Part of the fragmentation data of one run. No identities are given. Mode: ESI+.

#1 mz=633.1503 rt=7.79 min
ABUNDANT [> 50 %] | 633.151
LOW ABUNDANCE [≤ 10 %] | 158.939, 184.867, 224.042, 225.040, 262.236, 280.255, 281.040, 284.793, 294.849, 299.052, 301.048, 355.066, 356.055, 357.058, 358.055, 598.385, 598.900, 599.396, 629.606, 629.642, 630.622, 631.471

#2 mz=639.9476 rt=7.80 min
ABUNDANT [> 50 %] | 637.149
LESS ABUNDANT [10–50 %] | 89.031, 144.050, 166.065, 637.389, 638.146
LOW ABUNDANCE [≤ 10 %] | 85.064, 177.089, 378.807, 421.246, 613.330

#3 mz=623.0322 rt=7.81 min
ABUNDANT [> 50 %] | 540.005, 620.411, 623.031
LESS ABUNDANT [10–50 %] | 331.945, 393.963, 413.971, 415.966, 455.982, 475.989, 477.984, 541.007, 558.014, 620.912, 621.415
LOW ABUNDANCE [≤ 10 %] | 287.934, 289.931, 291.925, 329.946, 333.939, 351.951, 353.947, 373.956, 395.959, 457.980, 478.984, 559.019

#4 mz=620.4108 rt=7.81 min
ABUNDANT [> 50 %] | 540.003, 620.411
LESS ABUNDANT [10–50 %] | 477.985, 558.016
LOW ABUNDANCE [≤ 10 %] | 125.965, 144.048, 166.069, 177.091, 185.868, 268.966, 287.932, 289.928, 290.910, 291.929, 329.950, 331.943, 332.922, 351.951, 353.943, 354.936, 373.956, 393.963, 394.974, 395.955, 411.974, 413.970, 415.964, 416.954, 455.980, 457.977, 475.989, 478.989, 495.989, 541.007, 559.023, 602.022

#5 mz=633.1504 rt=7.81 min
ABUNDANT [> 50 %] | 633.149
LOW ABUNDANCE [≤ 10 %] | 90.944, 184.868, 223.052, 227.023, 266.990, 281.041, 283.035, 284.813, 294.879, 299.051, 341.007, 346.779, 347.787, 355.071, 356.059, 357.052, 373.088, 598.397, 598.899, 599.399, 631.477

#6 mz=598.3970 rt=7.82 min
ABUNDANT [> 50 %] | 598.396
LOW ABUNDANCE [≤ 10 %] | 89.027, 144.052, 166.066, 177.091, 184.865, 200.930, 221.116, 377.202

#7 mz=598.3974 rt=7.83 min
ABUNDANT [> 50 %] | 598.397
LOW ABUNDANCE [≤ 10 %] | 133.057, 166.065, 177.090, 184.869, 333.177, 446.715

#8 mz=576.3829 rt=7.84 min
ABUNDANT [> 50 %] | 576.383
LOW ABUNDANCE [≤ 10 %] | 102.035, 133.059, 177.090, 184.867, 346.777, 574.564

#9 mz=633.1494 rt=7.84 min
ABUNDANT [> 50 %] | 633.149
LESS ABUNDANT [10–50 %] | 598.395, 598.897
LOW ABUNDANCE [≤ 10 %] | 128.927, 184.865, 226.863, 262.232, 284.804, 294.851, 301.052, 322.321, 346.785, 431.070, 599.392, 629.614, 630.613

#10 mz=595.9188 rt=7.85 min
ABUNDANT [> 50 %] | 142.912, 144.052, 184.868, 252.864, 355.055
LESS ABUNDANT [10–50 %] | 89.024, 133.057, 137.106, 158.941, 162.878, 166.061, 177.088, 200.936, 239.080, 299.046, 316.060, 320.855, 336.179, 346.782, 356.062, 377.203, 476.779

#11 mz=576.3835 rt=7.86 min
ABUNDANT [> 50 %] | 576.384
LOW ABUNDANCE [≤ 10 %] | 133.060, 144.051, 569.315

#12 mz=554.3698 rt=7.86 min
ABUNDANT [> 50 %] | 554.369
LOW ABUNDANCE [≤ 10 %] | 89.027, 133.058, 142.914, 144.052, 177.091, 551.634

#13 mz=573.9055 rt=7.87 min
ABUNDANT [> 50 %] | 133.059, 166.065, 177.090, 184.868, 200.928
LESS ABUNDANT [10–50 %] | 89.027, 131.023, 196.832, 221.119, 244.824, 333.175, 346.777, 421.243, 569.308, 572.025

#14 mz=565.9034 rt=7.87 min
ABUNDANT [> 50 %] | 532.356
LESS ABUNDANT [10–50 %] | 133.072, 142.913, 158.940, 164.896, 166.066, 184.867, 191.119, 226.932, 242.833, 284.801, 310.300, 311.298, 342.768, 346.775, 352.791, 377.207, 532.859, 563.131, 563.369
LOW ABUNDANCE [≤ 10 %] | 80.913, 82.909, 282.264, 347.783, 490.769

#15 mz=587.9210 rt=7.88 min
ABUNDANT [> 50 %] | 554.370, 554.872
LESS ABUNDANT [10–50 %] | 346.782, 555.376
LOW ABUNDANCE [≤ 10 %] | 184.866, 216.900, 282.808, 302.810, 555.295, 555.880

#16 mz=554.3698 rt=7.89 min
ABUNDANT [> 50 %] | 554.369
LOW ABUNDANCE [≤ 10 %] | 133.059, 142.913, 144.052, 177.087, 184.868, 551.626

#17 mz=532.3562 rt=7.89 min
ABUNDANT [> 50 %] | 532.355
LOW ABUNDANCE [≤ 10 %] | 133.058, 144.051, 177.090, 184.869, 525.286

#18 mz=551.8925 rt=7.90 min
ABUNDANT [> 50 %] | 133.057, 142.910, 144.052, 166.067, 177.092, 184.869, 221.121
LESS ABUNDANT [10–50 %] | 80.914, 89.025, 127.118, 151.052, 155.071, 188.078, 280.882, 284.809, 333.179, 346.776, 377.206, 421.223, 446.720, 511.280, 525.288

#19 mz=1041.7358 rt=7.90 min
ABUNDANT [> 50 %] | 1041.736
LOW ABUNDANCE [≤ 10 %] | 133.058, 158.937, 177.089, 226.933, 446.712, 446.808, 1021.765, 1037.736, 1037.794, 1038.763

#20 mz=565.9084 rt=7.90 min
ABUNDANT [> 50 %] | 532.355, 532.858
LESS ABUNDANT [10–50 %] | 184.869, 533.360
LOW ABUNDANCE [≤ 10 %] | 162.883, 226.932, 242.831, 264.253, 282.268, 284.802, 302.817, 310.303, 346.778

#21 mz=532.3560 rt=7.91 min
ABUNDANT [> 50 %] | 532.356
LOW ABUNDANCE [≤ 10 %] | 89.026, 133.058, 144.050, 177.090, 184.868

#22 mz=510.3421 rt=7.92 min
ABUNDANT [> 50 %] | 510.342
LOW ABUNDANCE [≤ 10 %] | 133.059, 177.089, 184.866

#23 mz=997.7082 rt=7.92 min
ABUNDANT [> 50 %] | 997.708
LOW ABUNDANCE [≤ 10 %] | 133.058, 993.757, 994.765

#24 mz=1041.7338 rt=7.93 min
ABUNDANT [> 50 %] | 1041.732
LOW ABUNDANCE [≤ 10 %] | 113.101, 299.048, 604.607, 958.839, 959.842

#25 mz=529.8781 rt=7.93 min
ABUNDANT [> 50 %] | 133.059, 177.090, 184.866
LESS ABUNDANT [10–50 %] | 89.026, 144.049, 158.941, 162.884, 166.065, 190.883, 200.933, 210.100, 226.935, 231.156, 242.830, 284.801, 333.174, 384.760

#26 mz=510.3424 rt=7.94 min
ABUNDANT [> 50 %] | 510.342
LOW ABUNDANCE [≤ 10 %] | 89.026, 133.059, 144.049, 166.066, 184.868

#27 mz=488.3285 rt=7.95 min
ABUNDANT [> 50 %] | 488.328
LOW ABUNDANCE [≤ 10 %] | 89.026, 133.059, 166.071, 184.867, 221.122, 481.257, 485.311

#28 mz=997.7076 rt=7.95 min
ABUNDANT [> 50 %] | 997.709
LOW ABUNDANCE [≤ 10 %] | 133.057, 185.868, 467.977, 576.671, 666.426, 697.411, 698.415, 718.457, 909.680, 993.812

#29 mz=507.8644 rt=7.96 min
ABUNDANT [> 50 %] | 184.866, 346.776
LESS ABUNDANT [10–50 %] | 80.914, 89.027, 134.061, 142.915, 144.052, 185.862, 242.830, 284.810, 437.236, 481.256

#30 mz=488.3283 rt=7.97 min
ABUNDANT [> 50 %] | 488.328
LOW ABUNDANCE [≤ 10 %] | 89.027, 133.060, 177.090, 184.868, 346.777, 377.211, 481.258, 485.816, 486.115

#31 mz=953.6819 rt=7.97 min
ABUNDANT [> 50 %] | 953.681
LOW ABUNDANCE [≤ 10 %] | 133.059

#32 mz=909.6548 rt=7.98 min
ABUNDANT [> 50 %] | 909.654
LOW ABUNDANCE [≤ 10 %] | 239.078, 299.047, 355.061, 429.085

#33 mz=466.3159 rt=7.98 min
ABUNDANT [> 50 %] | 466.314
LOW ABUNDANCE [≤ 10 %] | 80.915, 82.914, 89.024, 97.069, 128.923, 162.883, 181.064, 184.867, 216.905, 224.041, 284.808, 285.799, 299.053

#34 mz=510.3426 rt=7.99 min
ABUNDANT [> 50 %] | 510.342
LOW ABUNDANCE [≤ 10 %] | 69.033, 166.066, 184.868, 225.024, 242.835, 256.249, 284.252, 339.200, 444.309

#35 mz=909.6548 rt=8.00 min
ABUNDANT [> 50 %] | 909.655
LOW ABUNDANCE [≤ 10 %] | 221.066, 239.079, 299.051, 355.063, 356.060, 359.019, 429.083, 430.083

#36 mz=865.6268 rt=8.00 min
ABUNDANT [> 50 %] | 865.627

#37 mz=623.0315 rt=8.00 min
ABUNDANT [> 50 %] | 540.004, 623.031
LESS ABUNDANT [10–50 %] | 393.963, 455.981, 475.987, 477.986, 558.015
LOW ABUNDANCE [≤ 10 %] | 290.914, 331.944, 351.952, 353.947, 413.971, 415.966, 457.978, 541.009

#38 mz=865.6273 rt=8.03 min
ABUNDANT [> 50 %] | 865.627

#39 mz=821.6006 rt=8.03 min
ABUNDANT [> 50 %] | 821.601

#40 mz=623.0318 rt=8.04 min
ABUNDANT [> 50 %] | 540.004, 623.032
LESS ABUNDANT [10–50 %] | 393.965, 455.982, 475.991, 477.987, 558.014
LOW ABUNDANCE [≤ 10 %] | 289.929, 331.941, 351.951, 413.970, 415.966, 457.977, 478.980, 541.008

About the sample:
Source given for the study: Rivulariaceae
Mass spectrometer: maXis
Method: C18 reversed phase LC-MS/MS, maXis Q-TOF, ESI
Dataset: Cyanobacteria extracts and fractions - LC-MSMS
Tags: Rivulariaceae, Cyanobacteria
